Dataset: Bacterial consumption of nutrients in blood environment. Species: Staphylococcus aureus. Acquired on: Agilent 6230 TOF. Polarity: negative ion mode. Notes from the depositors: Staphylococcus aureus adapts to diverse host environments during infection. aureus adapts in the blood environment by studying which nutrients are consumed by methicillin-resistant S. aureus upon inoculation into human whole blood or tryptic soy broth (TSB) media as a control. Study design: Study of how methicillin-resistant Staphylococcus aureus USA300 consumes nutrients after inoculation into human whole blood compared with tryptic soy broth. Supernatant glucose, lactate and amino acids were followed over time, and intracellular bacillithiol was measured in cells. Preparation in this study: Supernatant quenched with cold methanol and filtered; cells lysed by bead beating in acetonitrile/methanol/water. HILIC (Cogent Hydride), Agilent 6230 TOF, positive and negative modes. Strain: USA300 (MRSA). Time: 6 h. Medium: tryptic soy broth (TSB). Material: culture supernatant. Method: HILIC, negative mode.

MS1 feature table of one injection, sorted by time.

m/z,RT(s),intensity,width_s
389.035,49,5.6e3,9
289.947,50,3.7e4,8
409.976,50,3.6e4,12
153.018,50,2.8e4,7
232.976,50,2.5e4,6
480.959,50,2.2e4,11
200.953,50,2.2e4,7
445.733,50,1.8e4,10
201.804,50,1.7e4,21
243.977,50,1.6e4,8
387.021,50,1.5e4,8
333.970,50,1.4e4,10
171.008,50,1.3e4,9
245.757,50,1.3e4,7
301.681,50,1.1e4,11
218.788,50,9.8e3,13
377.949,50,9.4e3,11
143.912,50,9.1e3,9
395.964,50,7.6e3,12
443.735,50,7.4e3,9
797.250,50,6.8e3,8
216.791,50,6.6e3,12
325.960,50,6.6e3,8
1003.953,50,5.8e3,10
481.970,50,5.7e3,9
291.941,50,5.6e3,6
220.767,51,4.1e4,11
241.758,51,3.3e4,11
243.757,51,2.7e4,10
226.760,51,1.9e4,11
263.068,51,1.7e4,7
239.759,51,1.7e4,11
303.679,51,1.4e4,12
355.966,51,1.3e4,12
410.065,51,1.2e4,10
359.018,51,8.6e3,8
665.143,51,7.3e3,8
192.910,51,6.7e3,8
299.003,51,6.4e3,8
287.704,51,6.4e3,7
